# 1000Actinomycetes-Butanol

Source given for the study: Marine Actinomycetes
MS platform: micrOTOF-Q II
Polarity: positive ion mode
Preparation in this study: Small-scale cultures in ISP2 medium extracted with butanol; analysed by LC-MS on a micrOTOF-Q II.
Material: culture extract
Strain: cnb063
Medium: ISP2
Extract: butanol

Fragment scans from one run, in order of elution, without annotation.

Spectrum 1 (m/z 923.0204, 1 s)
m/z (Th) | Int.
923.0099 | 1000
789.9861 | 695
677.9706 | 597
565.9578 | 300
321.9279 | 201
453.9441 | 143
545.9514 | 119
790.9875 | 117
678.9691 | 105
657.9653 | 90
433.9398 | 90
341.9306 | 77
454.9315 | 76
563.9619 | 70
566.9487 | 60
675.9755 | 60
319.9328 | 57
339.9380 | 54
431.9432 | 53
543.9593 | 53
247.9298 | 51
451.9503 | 50

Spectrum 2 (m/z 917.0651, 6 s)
m/z (Th) | Int.
789.9850 | 1000
677.9692 | 663
565.9575 | 409
321.9286 | 307
433.9402 | 139
545.9526 | 128
453.9450 | 117
543.9543 | 114
341.9342 | 101
657.9647 | 100
454.9301 | 93
675.9662 | 81
431.9467 | 79
319.9301 | 77
563.9629 | 73
247.9342 | 61
451.9487 | 60
339.9359 | 56
299.9251 | 55
678.9657 | 51
655.9703 | 49
413.9391 | 47

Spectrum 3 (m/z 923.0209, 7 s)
m/z (Th) | Int.
923.0076 | 1000
789.9857 | 863
677.9700 | 669
565.9579 | 394
321.9282 | 242
453.9435 | 169
790.9877 | 166
545.9515 | 162
433.9401 | 137
678.9659 | 135
657.9632 | 125
543.9563 | 88
319.9322 | 87
341.9330 | 85
563.9613 | 77
454.9305 | 73
566.9495 | 69
451.9503 | 63
431.9457 | 60
675.9755 | 59
250.9118 | 48
229.9202 | 47

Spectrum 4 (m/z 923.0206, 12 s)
m/z (Th) | Int.
923.0099 | 1000
789.9865 | 846
677.9708 | 663
565.9568 | 403
321.9281 | 222
453.9433 | 182
790.9865 | 157
433.9395 | 156
545.9503 | 146
678.9676 | 106
657.9652 | 106
319.9322 | 105
543.9551 | 90
454.9319 | 89
341.9321 | 85
566.9466 | 80
675.9742 | 74
563.9624 | 62
339.9392 | 61
342.9173 | 61
451.9488 | 57
250.9113 | 55

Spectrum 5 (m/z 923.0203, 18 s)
m/z (Th) | Int.
923.0090 | 1000
789.9864 | 818
677.9716 | 770
565.9594 | 330
321.9284 | 226
453.9438 | 171
790.9869 | 159
545.9518 | 141
433.9420 | 128
678.9705 | 114
657.9646 | 85
341.9342 | 80
451.9493 | 78
566.9493 | 75
454.9310 | 71
319.9311 | 70
675.9756 | 70
543.9572 | 69
250.9093 | 68
339.9372 | 63
563.9639 | 59
431.9454 | 53

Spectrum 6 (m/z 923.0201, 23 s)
m/z (Th) | Int.
923.0109 | 1000
789.9879 | 855
677.9736 | 665
565.9600 | 328
321.9297 | 221
790.9901 | 149
453.9443 | 144
545.9540 | 132
433.9416 | 125
678.9706 | 123
657.9681 | 95
454.9324 | 93
341.9337 | 92
319.9323 | 82
566.9502 | 76
563.9649 | 75
543.9593 | 75
675.9774 | 60
431.9460 | 59
342.9182 | 58
451.9518 | 56
339.9384 | 55

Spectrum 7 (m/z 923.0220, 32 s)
m/z (Th) | Int.
789.9881 | 1000
677.9743 | 972
923.0103 | 921
565.9602 | 481
321.9294 | 396
453.9464 | 294
545.9543 | 263
433.9440 | 228
790.9865 | 187
247.9317 | 176
341.9326 | 165
250.9106 | 148
678.9748 | 146
657.9678 | 120
339.9376 | 118
319.9331 | 118
566.9559 | 116
454.9314 | 112
543.9570 | 110
229.9178 | 100
431.9469 | 98
563.9586 | 94

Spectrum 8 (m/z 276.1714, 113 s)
m/z (Th) | Int.
162.0869 | 1000
176.1039 | 325
219.1109 | 196
188.1046 | 166
147.0606 | 126
163.0916 | 100
161.0809 | 92
220.1109 | 65
173.0807 | 61
233.1223 | 51
148.0638 | 35

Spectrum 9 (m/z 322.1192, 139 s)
m/z (Th) | Int.
263.0804 | 1000
262.0741 | 708
264.0846 | 215
251.0802 | 94
265.0881 | 45
279.0998 | 41
280.1043 | 39

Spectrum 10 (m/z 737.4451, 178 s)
m/z (Th) | Int.
737.4423 | 1000
371.1517 | 69
734.9362 | 59
720.4117 | 55
489.3398 | 41
437.1952 | 37
663.4158 | 36
389.2718 | 34
735.4493 | 33

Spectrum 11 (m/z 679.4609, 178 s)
m/z (Th) | Int.
679.4596 | 1000
677.4142 | 137
437.1878 | 51

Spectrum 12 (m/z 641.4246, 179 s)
m/z (Th) | Int.
257.1255 | 1000
258.1104 | 815
256.2629 | 598
275.1359 | 535
367.2925 | 436
241.0833 | 211
369.1379 | 193
437.1934 | 193
240.0945 | 173
368.2966 | 149
276.1342 | 112
257.2658 | 109
259.1107 | 83
321.1240 | 77
212.1059 | 65
322.2737 | 52

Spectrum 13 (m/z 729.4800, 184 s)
m/z (Th) | Int.
331.1607 | 1000
314.1360 | 855
349.1731 | 470
381.3070 | 292
270.2794 | 271
315.1244 | 240
332.1551 | 201
382.3134 | 121
257.1291 | 117
350.1753 | 80
240.0970 | 73
221.1107 | 72
204.0873 | 69
297.1090 | 59
333.1579 | 54
271.2831 | 53
336.2888 | 50
223.0690 | 45

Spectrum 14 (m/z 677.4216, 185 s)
m/z (Th) | Int.
677.4197 | 1000
549.3620 | 84
311.1385 | 65
489.3388 | 54
660.3970 | 43
503.3555 | 32

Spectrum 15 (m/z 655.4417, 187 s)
m/z (Th) | Int.
257.1247 | 1000
258.1119 | 580
270.2799 | 446
381.3093 | 305
275.1350 | 296
240.0970 | 221
241.0837 | 172
259.1131 | 131
382.3135 | 86
271.2827 | 80
369.1453 | 78
335.1392 | 68
223.0704 | 68
353.3182 | 58
242.0837 | 55
276.1389 | 54
386.1776 | 45
336.2899 | 43
239.1141 | 36
352.1131 | 34
305.1247 | 33
638.2251 | 31

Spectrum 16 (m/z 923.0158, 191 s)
m/z (Th) | Int.
923.0134 | 1000
789.9873 | 525
677.9749 | 178
565.9655 | 143
657.9595 | 61
790.9919 | 53
545.9419 | 47
433.9398 | 46
453.9491 | 46
678.9591 | 45

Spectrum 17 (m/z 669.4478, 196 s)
m/z (Th) | Int.
257.1262 | 1000
258.1118 | 862
284.2944 | 599
357.1467 | 495
395.3253 | 382
275.1349 | 348
347.1234 | 233
241.0838 | 194
358.1511 | 176
285.2954 | 164
259.1142 | 143

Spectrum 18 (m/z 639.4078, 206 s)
m/z (Th) | Int.
639.4053 | 1000
553.2941 | 52
375.1971 | 26
371.1573 | 17

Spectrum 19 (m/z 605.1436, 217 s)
m/z (Th) | Int.
605.1411 | 1000
549.0781 | 106
172.1114 | 37
434.0304 | 33
550.0671 | 30

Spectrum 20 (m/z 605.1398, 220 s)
m/z (Th) | Int.
605.1400 | 1000
204.0786 | 45

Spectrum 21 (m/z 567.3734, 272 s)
m/z (Th) | Int.
277.1772 | 1000
327.1611 | 568
329.1732 | 221
279.1934 | 207
567.3693 | 176
328.1677 | 149
278.1800 | 136
313.1847 | 45

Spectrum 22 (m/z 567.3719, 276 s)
m/z (Th) | Int.
277.1763 | 1000
327.1612 | 553
278.1795 | 186
567.3684 | 120
328.1619 | 89
329.1705 | 74
279.1934 | 72
313.1796 | 57

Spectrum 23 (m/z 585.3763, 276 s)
m/z (Th) | Int.
585.3784 | 1000
368.3516 | 217
311.2987 | 81
315.2275 | 68
583.0403 | 66
583.3701 | 66
369.3491 | 63
312.3001 | 53

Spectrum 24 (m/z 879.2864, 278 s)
m/z (Th) | Int.
471.1062 | 1000
473.1011 | 495
472.1059 | 201
474.1035 | 85
172.1120 | 51
286.0357 | 42
475.0975 | 33

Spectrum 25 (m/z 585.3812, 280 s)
m/z (Th) | Int.
585.3763 | 1000
583.3615 | 213
368.3496 | 32
583.0338 | 22
582.7003 | 18
311.2890 | 16
401.1964 | 12
417.1922 | 11
369.3551 | 9

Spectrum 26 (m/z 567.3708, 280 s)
m/z (Th) | Int.
277.1773 | 1000
327.1612 | 548
567.3631 | 182
278.1795 | 169
328.1626 | 109
279.1879 | 55
564.3828 | 41
363.2636 | 40
329.1653 | 34
313.1796 | 31

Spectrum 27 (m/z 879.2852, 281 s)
m/z (Th) | Int.
471.1046 | 1000
473.0998 | 569
472.1066 | 239
474.1028 | 84
172.1108 | 51
286.0348 | 41
288.0351 | 33

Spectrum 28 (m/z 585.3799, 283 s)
m/z (Th) | Int.
583.3654 | 1000
585.3749 | 956
368.3523 | 37

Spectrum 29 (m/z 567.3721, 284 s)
m/z (Th) | Int.
277.1771 | 1000
327.1612 | 407
278.1813 | 165
279.1903 | 115
567.3666 | 112
329.1727 | 109
328.1617 | 86
226.9499 | 62
313.1843 | 41

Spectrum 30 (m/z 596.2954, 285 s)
m/z (Th) | Int.
596.2907 | 1000
497.2780 | 41
382.3668 | 26
325.3120 | 24
